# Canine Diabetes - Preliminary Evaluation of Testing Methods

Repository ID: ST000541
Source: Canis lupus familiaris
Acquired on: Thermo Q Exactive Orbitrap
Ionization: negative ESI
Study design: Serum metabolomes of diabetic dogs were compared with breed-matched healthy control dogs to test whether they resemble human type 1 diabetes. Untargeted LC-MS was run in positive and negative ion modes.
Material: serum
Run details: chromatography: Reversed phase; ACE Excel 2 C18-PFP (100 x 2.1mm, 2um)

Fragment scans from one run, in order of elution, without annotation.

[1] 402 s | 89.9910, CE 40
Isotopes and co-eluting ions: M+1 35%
strong (>30%): 60.9924
medium (5-30%): 89.9911
weak (<5%): 61.9958

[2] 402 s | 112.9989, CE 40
strong (>30%): 68.9952

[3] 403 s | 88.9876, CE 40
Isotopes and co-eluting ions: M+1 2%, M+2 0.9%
strong (>30%): 60.9924 88.9876

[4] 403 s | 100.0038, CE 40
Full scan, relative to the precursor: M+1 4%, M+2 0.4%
strong (>30%): 72.9925
medium (5-30%): 100.0037

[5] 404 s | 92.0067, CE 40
strong (>30%): 65.0139
weak (<5%): 72.9928

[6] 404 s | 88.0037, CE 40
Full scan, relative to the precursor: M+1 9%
strong (>30%): 60.9925
medium (5-30%): 88.0040
weak (<5%): 57.6567 71.2636 77.5446

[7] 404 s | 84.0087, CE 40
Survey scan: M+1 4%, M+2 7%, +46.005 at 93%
strong (>30%): 57.9925 68.0011

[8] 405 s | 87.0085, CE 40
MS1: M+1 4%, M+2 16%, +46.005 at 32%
strong (>30%): 87.0083

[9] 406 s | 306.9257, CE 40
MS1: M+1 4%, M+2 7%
strong (>30%): 90.9710 144.9456
medium (5-30%): 216.9300
weak (<5%): 92.0835

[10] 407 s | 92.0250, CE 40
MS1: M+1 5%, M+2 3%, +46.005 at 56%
strong (>30%): 65.0139
medium (5-30%): 92.0251

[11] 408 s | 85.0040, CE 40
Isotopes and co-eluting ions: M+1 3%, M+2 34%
strong (>30%): 85.0039
medium (5-30%): 57.9928

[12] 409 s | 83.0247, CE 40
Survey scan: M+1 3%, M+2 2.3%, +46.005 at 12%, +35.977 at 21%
strong (>30%): 83.0247
weak (<5%): 68.0011

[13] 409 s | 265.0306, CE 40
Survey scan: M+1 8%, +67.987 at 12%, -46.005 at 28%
strong (>30%): 129.0557
medium (5-30%): 72.9928 88.9876 92.0858

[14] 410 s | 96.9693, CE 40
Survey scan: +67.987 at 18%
strong (>30%): 78.9585
medium (5-30%): 96.9691

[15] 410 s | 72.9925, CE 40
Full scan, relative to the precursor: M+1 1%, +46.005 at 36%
strong (>30%): 72.9926
weak (<5%): 72.0087

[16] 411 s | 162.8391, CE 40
strong (>30%): 162.8390
medium (5-30%): 118.9929
weak (<5%): 59.0130 92.0819 126.8963

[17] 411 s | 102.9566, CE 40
strong (>30%): 59.0132
medium (5-30%): 57.0339
weak (<5%): 74.0245 74.9615

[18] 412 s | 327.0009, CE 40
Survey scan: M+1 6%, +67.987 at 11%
strong (>30%): 118.9660 146.9611
medium (5-30%): 57.9018 92.0861 102.9492 110.1185 129.0558 146.9380 201.1992 222.9554 259.0143

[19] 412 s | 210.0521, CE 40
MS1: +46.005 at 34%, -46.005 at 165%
strong (>30%): 59.1182 78.9585 122.1130 155.2228

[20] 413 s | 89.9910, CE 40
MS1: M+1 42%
strong (>30%): 60.9924
weak (<5%): 61.9958 89.9911

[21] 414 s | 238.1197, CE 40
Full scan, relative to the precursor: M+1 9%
strong (>30%): 88.9876 92.0831 106.0408 129.0555 158.9258

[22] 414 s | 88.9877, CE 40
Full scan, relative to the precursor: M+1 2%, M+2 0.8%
strong (>30%): 60.9924 88.9876

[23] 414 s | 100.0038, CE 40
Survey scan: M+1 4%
strong (>30%): 72.9925
medium (5-30%): 100.0037

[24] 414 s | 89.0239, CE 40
strong (>30%): 60.9924
weak (<5%): 89.0241

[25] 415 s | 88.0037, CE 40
strong (>30%): 60.9924
medium (5-30%): 88.0037
weak (<5%): 65.2672

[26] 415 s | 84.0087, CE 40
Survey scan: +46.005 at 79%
strong (>30%): 57.9929 68.0013 84.0090

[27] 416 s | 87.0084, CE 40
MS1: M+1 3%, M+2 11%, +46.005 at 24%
strong (>30%): 87.0083
weak (<5%): 56.7925 67.6867 67.7202 74.8401 79.4657

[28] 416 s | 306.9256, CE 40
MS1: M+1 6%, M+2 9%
strong (>30%): 144.9456
medium (5-30%): 90.9713 216.9303

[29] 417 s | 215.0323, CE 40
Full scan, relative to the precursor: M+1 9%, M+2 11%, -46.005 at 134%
strong (>30%): 72.9923 88.9875 92.0865
medium (5-30%): 92.0815

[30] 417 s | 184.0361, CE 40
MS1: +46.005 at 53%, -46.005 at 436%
strong (>30%): 50.9653 92.0840 94.0293 166.9052 173.9583

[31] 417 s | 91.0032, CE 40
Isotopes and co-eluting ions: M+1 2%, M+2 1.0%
strong (>30%): 62.9971 65.0139 72.9925

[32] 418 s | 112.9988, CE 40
strong (>30%): 68.9952

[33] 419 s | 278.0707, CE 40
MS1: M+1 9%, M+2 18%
strong (>30%): 63.0350 79.9568 92.0824 124.0073 127.9632 172.8364 278.0684

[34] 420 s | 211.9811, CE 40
strong (>30%): 72.9926
medium (5-30%): 54.0532 87.9368 97.9386 123.9050

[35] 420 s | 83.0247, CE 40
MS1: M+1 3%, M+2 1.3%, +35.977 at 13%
strong (>30%): 83.0246
weak (<5%): 68.0011

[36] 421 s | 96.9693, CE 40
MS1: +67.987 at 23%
strong (>30%): 78.9585
medium (5-30%): 96.9691

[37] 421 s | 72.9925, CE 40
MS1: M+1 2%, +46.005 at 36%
strong (>30%): 72.9926
weak (<5%): 56.3282 64.9635 66.4193

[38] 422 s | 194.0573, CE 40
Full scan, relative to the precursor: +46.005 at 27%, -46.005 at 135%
strong (>30%): 71.7837 88.6699 92.0852 101.4799 112.3673 165.8117 178.9188

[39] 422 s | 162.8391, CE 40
strong (>30%): 162.8391
medium (5-30%): 118.9926
weak (<5%): 59.0134 92.0835 118.8714

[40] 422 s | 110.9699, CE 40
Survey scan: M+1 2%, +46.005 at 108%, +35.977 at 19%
strong (>30%): 61.9877 65.9980 67.0296 68.0138 78.9588

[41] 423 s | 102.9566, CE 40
strong (>30%): 59.0131
medium (5-30%): 57.0338
weak (<5%): 58.0291 74.0245 74.9615 75.0085 92.0819 92.0873

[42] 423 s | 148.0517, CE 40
strong (>30%): 76.9586 86.0246 88.9876 120.9552
medium (5-30%): 59.0132 76.9697 92.0819 104.9871 118.0076 118.0143 118.9659

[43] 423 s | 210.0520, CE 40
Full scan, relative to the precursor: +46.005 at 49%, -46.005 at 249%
strong (>30%): 86.4465 94.0813 100.7974 110.9960 193.7171

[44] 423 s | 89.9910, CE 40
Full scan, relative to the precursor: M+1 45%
strong (>30%): 60.9924
weak (<5%): 61.9958 89.9911

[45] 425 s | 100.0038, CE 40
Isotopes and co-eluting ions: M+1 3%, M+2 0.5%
strong (>30%): 72.9926
medium (5-30%): 100.0037

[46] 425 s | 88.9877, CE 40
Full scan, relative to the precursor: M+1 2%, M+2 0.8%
strong (>30%): 60.9925 88.9876

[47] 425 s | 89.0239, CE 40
strong (>30%): 60.9924
weak (<5%): 89.0242

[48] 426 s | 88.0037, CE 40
strong (>30%): 60.9925 88.0037
weak (<5%): 67.0079

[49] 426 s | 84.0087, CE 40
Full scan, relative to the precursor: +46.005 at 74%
strong (>30%): 51.0579 63.8855 68.0012

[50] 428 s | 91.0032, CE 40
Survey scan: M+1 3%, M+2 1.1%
strong (>30%): 56.0407 60.9926 62.9967 65.0139 72.9928

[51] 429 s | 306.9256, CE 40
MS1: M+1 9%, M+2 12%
strong (>30%): 144.9456
medium (5-30%): 90.9710 92.0848 216.9307
weak (<5%): 68.0952 72.9928 102.9566 245.0352

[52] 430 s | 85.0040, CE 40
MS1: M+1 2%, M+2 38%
strong (>30%): 85.0039
medium (5-30%): 57.9928

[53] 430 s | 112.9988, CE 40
strong (>30%): 68.9952

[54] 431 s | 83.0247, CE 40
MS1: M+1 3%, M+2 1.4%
strong (>30%): 83.0247
weak (<5%): 68.0008

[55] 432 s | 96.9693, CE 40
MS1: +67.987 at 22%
strong (>30%): 78.9585
medium (5-30%): 96.9694

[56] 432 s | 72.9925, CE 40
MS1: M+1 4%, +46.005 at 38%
strong (>30%): 72.9927

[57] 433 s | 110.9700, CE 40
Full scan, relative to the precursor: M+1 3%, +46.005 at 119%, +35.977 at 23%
strong (>30%): 65.9980 68.0136
medium (5-30%): 68.0250 78.9585 92.0826 92.0874

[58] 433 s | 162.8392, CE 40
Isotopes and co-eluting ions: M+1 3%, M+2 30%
strong (>30%): 162.8390
medium (5-30%): 118.9927
weak (<5%): 59.0134 66.0820 116.8440 122.1170

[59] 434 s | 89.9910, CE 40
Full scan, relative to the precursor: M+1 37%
strong (>30%): 60.9924
medium (5-30%): 89.9912
weak (<5%): 61.9958

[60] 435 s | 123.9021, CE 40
strong (>30%): 123.9023
weak (<5%): 66.0689 81.0459 82.0293 109.0045 112.9024

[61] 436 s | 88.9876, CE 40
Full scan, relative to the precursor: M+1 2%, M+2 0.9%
strong (>30%): 60.9924 88.9876

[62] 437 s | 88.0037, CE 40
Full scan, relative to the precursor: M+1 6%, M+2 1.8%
strong (>30%): 60.9925 88.0037
weak (<5%): 52.0541 52.8827 67.8269

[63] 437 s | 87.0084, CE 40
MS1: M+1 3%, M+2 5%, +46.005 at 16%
strong (>30%): 87.0083
weak (<5%): 51.8670
